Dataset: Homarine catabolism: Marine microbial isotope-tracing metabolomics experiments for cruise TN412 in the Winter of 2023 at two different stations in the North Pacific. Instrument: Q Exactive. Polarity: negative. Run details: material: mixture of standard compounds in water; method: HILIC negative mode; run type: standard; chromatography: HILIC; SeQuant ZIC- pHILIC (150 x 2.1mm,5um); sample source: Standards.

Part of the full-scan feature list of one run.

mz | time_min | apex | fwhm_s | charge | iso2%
66.008 | 11.66 | 3.5e5 | 6 | - | -
133.051 | 11.66 | 2.9e5 | 46 | - | -
95.024 | 11.66 | 2.9e5 | 14 | - | -
65.997 | 11.66 | 2.8e5 | 5 | - | -
107.024 | 11.66 | 2.6e5 | 14 | - | -
147.067 | 11.66 | 2.2e5 | 15 | - | -
124.051 | 11.66 | 2.2e5 | 13 | - | -
97.040 | 11.66 | 2.1e5 | 5 | - | -
93.008 | 11.66 | 2.1e5 | 12 | - | -
108.019 | 11.66 | 2.0e5 | 5 | - | -
177.077 | 11.66 | 1.9e5 | 4 | - | -
125.034 | 11.66 | 1.6e5 | 6 | - | -
76.987 | 11.66 | 1.6e5 | 4 | - | -
149.046 | 11.66 | 1.5e5 | 14 | - | -
116.024 | 11.66 | 1.4e5 | 13 | - | -
69.008 | 11.66 | 1.4e5 | 14 | - | -
152.046 | 11.66 | 1.3e5 | 5 | - | -
134.071 | 11.66 | 1.3e5 | 4 | - | -
173.082 | 11.66 | 1.2e5 | 13 | - | -
114.018 | 11.66 | 1.2e5 | 16 | - | -
133.040 | 11.66 | 1.2e5 | 13 | - | -
161.046 | 11.66 | 1.2e5 | 8 | - | -
127.050 | 11.66 | 1.1e5 | 17 | - | -
113.034 | 11.66 | 1.1e5 | 23 | - | -
166.061 | 11.66 | 8.5e4 | 5 | - | -
160.062 | 11.66 | 7.7e4 | 5 | - | -
164.046 | 11.66 | 7.6e4 | 12 | - | -
200.094 | 11.66 | 7.6e4 | 35 | - | -
98.035 | 11.66 | 7.6e4 | 8 | - | -
76.003 | 11.66 | 7.4e4 | 11 | - | -
123.019 | 11.66 | 7.2e4 | 5 | - | -
185.083 | 11.66 | 6.6e4 | 32 | - | -
228.089 | 11.66 | 6.6e4 | 29 | - | -
79.029 | 11.66 | 6.5e4 | 16 | - | -
210.078 | 11.66 | 6.2e4 | 27 | - | -
174.078 | 11.66 | 6.1e4 | 30 | - | -
143.035 | 11.66 | 6.0e4 | 11 | - | -
147.030 | 11.66 | 5.8e4 | 35 | - | -
158.071 | 11.66 | 5.8e4 | 13 | - | -
203.093 | 11.66 | 5.5e4 | 32 | - | -
124.058 | 11.66 | 4.9e4 | 12 | - | -
115.050 | 11.66 | 4.7e4 | 12 | - | -
137.046 | 11.66 | 4.4e4 | 26 | - | -
200.057 | 11.66 | 4.1e4 | 16 | - | -
212.238 | 11.66 | 3.8e4 | 13 | - | -
101.034 | 11.67 | 3.6e4 | 29 | - | -
135.944 | 11.69 | 1.5e5 | 126 | - | -
225.034 | 11.72 | 4.2e4 | 8 | - | -
111.044 | 11.73 | 1.1e5 | 14 | - | -
185.041 | 11.73 | 3.7e4 | 10 | - | -
137.023 | 11.75 | 1.6e5 | 14 | - | -
155.034 | 11.75 | 7.4e4 | 12 | - | -
87.019 | 11.75 | 3.6e4 | 4 | - | -
238.949 | 11.76 | 4.9e4 | 4 | - | -
171.025 | 11.78 | 5.2e4 | 13 | - | -
174.940 | 11.78 | 4.9e4 | 23 | - | -
213.025 | 11.78 | 4.6e4 | 15 | - | -
168.015 | 11.78 | 4.6e4 | 11 | - | -
122.071 | 11.78 | 3.6e4 | 24 | - | -
131.045 | 11.79 | 3.5e5 | 17 | - | -
196.062 | 11.79 | 4.9e4 | 6 | - | -
158.071 | 11.79 | 4.7e4 | 8 | - | -
211.911 | 11.81 | 5.8e4 | 7 | - | -
214.934 | 11.81 | 3.6e4 | 16 | - | -
122.035 | 11.84 | 2.5e5 | 10 | - | -
164.082 | 11.84 | 7.5e4 | 8 | - | -
78.918 | 11.84 | 5.7e4 | 22 | - | -
212.235 | 11.84 | 5.4e4 | 9 | - | -
162.078 | 11.84 | 4.8e4 | 11 | - | -
95.060 | 11.84 | 4.1e4 | 19 | - | -
121.028 | 11.89 | 1.2e5 | 99 | - | -
185.045 | 11.89 | 1.0e5 | 17 | - | -
148.112 | 11.89 | 3.8e4 | 10 | - | -
191.975 | 11.89 | 3.7e4 | 21 | - | -
97.065 | 11.90 | 8.7e4 | 14 | - | -
141.055 | 11.90 | 8.3e4 | 19 | - | -
117.928 | 11.90 | 4.2e4 | 10 | - | -
134.969 | 11.92 | 5.6e4 | 16 | - | -
94.003 | 11.92 | 4.3e4 | 29 | - | -
188.057 | 11.92 | 4.1e4 | 13 | - | -
256.946 | 11.92 | 3.9e4 | 24 | - | -
61.027 | 11.93 | 7.4e4 | 35 | - | -
100.003 | 11.93 | 4.2e4 | 15 | - | -
245.087 | 12.01 | 1.5e5 | 14 | - | -
214.081 | 12.01 | 1.2e5 | 44 | - | -
214.080 | 12.01 | 1.2e5 | 38 | - | -
115.003 | 12.01 | 4.0e4 | 26 | - | -
383.044 | 12.03 | 4.5e4 | 13 | - | -
263.097 | 12.03 | 4.4e4 | 16 | - | -
78.958 | 12.04 | 1.8e5 | 18 | - | -
343.064 | 12.04 | 5.3e4 | 14 | - | -
132.019 | 12.04 | 4.4e4 | 17 | - | -
96.968 | 12.06 | 4.3e5 | 23 | - | -
110.024 | 12.06 | 4.6e4 | 42 | - | -
99.925 | 12.06 | 3.7e4 | 10 | - | -
79.029 | 12.06 | 3.6e4 | 12 | - | -
164.082 | 12.08 | 4.6e4 | 16 | - | -
238.948 | 12.08 | 4.2e4 | 20 | - | -
137.046 | 12.08 | 4.1e4 | 9 | - | -
221.999 | 12.09 | 5.8e4 | 15 | - | -
122.035 | 12.11 | 1.9e5 | 14 | - | -
107.037 | 12.11 | 4.8e4 | 8 | - | -
112.039 | 12.11 | 4.0e4 | 17 | - | -
61.115 | 12.14 | 2.0e5 | 25 | - | -
72.008 | 12.14 | 5.3e4 | 36 | - | -
94.040 | 12.14 | 3.8e4 | 10 | - | -
212.877 | 12.14 | 3.8e4 | 8 | - | -
363.078 | 12.15 | 8.5e4 | 10 | - | -
377.086 | 12.15 | 6.0e4 | 9 | - | -
144.014 | 12.15 | 5.8e4 | 15 | - | -
115.029 | 12.15 | 5.1e4 | 14 | - | -
203.093 | 12.15 | 3.9e4 | 9 | - | -
61.000 | 12.17 | 3.9e5 | 33 | - | -
363.091 | 12.17 | 7.5e4 | 11 | - | -
129.055 | 12.17 | 4.5e4 | 27 | - | -
104.034 | 12.19 | 2.0e5 | 16 | - | -
404.105 | 12.19 | 1.5e5 | 10 | - | -
214.933 | 12.19 | 4.6e4 | 22 | - | -
135.030 | 12.20 | 4.6e4 | 27 | - | -
134.959 | 12.22 | 1.2e5 | 46 | - | -
80.964 | 12.25 | 4.4e5 | 36 | - | -
61.027 | 12.25 | 7.8e4 | 10 | - | -
157.011 | 12.25 | 4.0e4 | 7 | - | -
88.003 | 12.25 | 4.0e4 | 8 | - | -
375.029 | 12.27 | 3.8e4 | 13 | - | -
61.017 | 12.28 | 4.2e5 | 10 | - | -
77.968 | 12.28 | 5.7e4 | 94 | - | -
246.001 | 12.28 | 4.6e4 | 7 | - | -
178.061 | 12.28 | 4.0e4 | 22 | - | -
95.060 | 12.28 | 3.9e4 | 8 | - | -
61.001 | 12.30 | 3.9e5 | 8 | - | -
122.035 | 12.30 | 2.2e5 | 13 | - | -
214.081 | 12.30 | 1.2e5 | 7 | - | -
173.045 | 12.30 | 1.0e5 | 13 | - | -
202.073 | 12.30 | 8.0e4 | 7 | - | -
150.030 | 12.30 | 5.2e4 | 36 | - | -
107.037 | 12.30 | 4.4e4 | 8 | - | -
94.003 | 12.30 | 3.6e4 | 7 | - | -
188.982 | 12.31 | 6.2e4 | 9 | - | -
354.063 | 12.31 | 4.9e4 | 22 | - | -
146.054 | 12.31 | 4.1e4 | 12 | - | -
211.277 | 12.31 | 3.8e4 | 6 | - | -
80.964 | 12.33 | 4.3e5 | 11 | - | -
124.006 | 12.33 | 3.2e5 | 10 | - | -
206.009 | 12.33 | 8.3e4 | 10 | - | -
79.956 | 12.33 | 5.0e4 | 13 | - | -
87.019 | 12.33 | 3.9e4 | 28 | - | -
167.057 | 12.33 | 3.7e4 | 10 | - | -
188.010 | 12.34 | 5.4e4 | 8 | - | -
355.055 | 12.34 | 4.9e4 | 11 | - | -
149.002 | 12.34 | 4.5e4 | 7 | - | -
151.039 | 12.34 | 4.4e4 | 60 | - | -
263.999 | 12.34 | 4.2e4 | 5 | - | -
100.003 | 12.34 | 3.8e4 | 8 | - | -
146.024 | 12.34 | 3.7e4 | 33 | - | -
151.062 | 12.36 | 4.2e4 | 21 | - | -
176.025 | 12.37 | 8.2e4 | 17 | - | -
212.235 | 12.37 | 5.2e4 | 32 | - | -
173.957 | 12.37 | 4.9e4 | 37 | - | -
128.034 | 12.42 | 1.2e5 | 13 | - | -
102.055 | 12.45 | 1.6e5 | 13 | - | -
211.912 | 12.45 | 6.9e4 | 7 | - | -
134.035 | 12.47 | 2.9e5 | 23 | - | -
122.035 | 12.47 | 2.5e5 | 23 | - | -
186.025 | 12.47 | 1.1e5 | 9 | - | -
76.003 | 12.47 | 6.2e4 | 29 | - | -
139.050 | 12.47 | 5.7e4 | 20 | - | -
158.071 | 12.47 | 4.9e4 | 19 | - | -
105.045 | 12.48 | 3.6e5 | 29 | - | -
90.009 | 12.48 | 2.8e5 | 5 | - | -
118.040 | 12.48 | 2.7e5 | 23 | - | -
174.078 | 12.48 | 5.9e4 | 7 | - | -
165.077 | 12.48 | 5.7e4 | 37 | - | -
160.062 | 12.48 | 5.4e4 | 25 | - | -
115.029 | 12.48 | 4.7e4 | 6 | - | -
225.089 | 12.48 | 4.1e4 | 21 | - | -
61.027 | 12.50 | 6.0e4 | 31 | - | -
80.964 | 12.51 | 4.2e5 | 6 | - | -
173.977 | 12.51 | 3.9e4 | 10 | - | -
203.056 | 12.53 | 2.6e5 | 10 | - | -
132.983 | 12.56 | 3.5e5 | 74 | - | -
191.093 | 12.56 | 5.1e4 | 21 | - | -
92.032 | 12.56 | 4.9e4 | 34 | - | -
146.054 | 12.56 | 4.8e4 | 20 | - | -
193.073 | 12.56 | 4.3e4 | 17 | - | -
200.057 | 12.56 | 4.3e4 | 19 | - | -
94.003 | 12.56 | 4.0e4 | 32 | - | -
157.011 | 12.58 | 3.8e4 | 11 | - | -
162.078 | 12.59 | 4.4e4 | 32 | - | -
149.046 | 12.62 | 1.2e5 | 12 | - | -
127.050 | 12.62 | 6.5e4 | 11 | - | -
107.037 | 12.62 | 6.0e4 | 18 | - | -
138.030 | 12.62 | 5.7e4 | 16 | - | -
76.003 | 12.62 | 5.2e4 | 16 | - | -
210.078 | 12.62 | 4.9e4 | 16 | - | -
80.964 | 12.64 | 3.9e5 | 20 | - | -
104.024 | 12.64 | 6.4e4 | 16 | - | -
164.046 | 12.64 | 5.5e4 | 23 | - | -
151.050 | 12.64 | 3.9e4 | 9 | - | -
196.062 | 12.65 | 4.0e4 | 6 | - | -
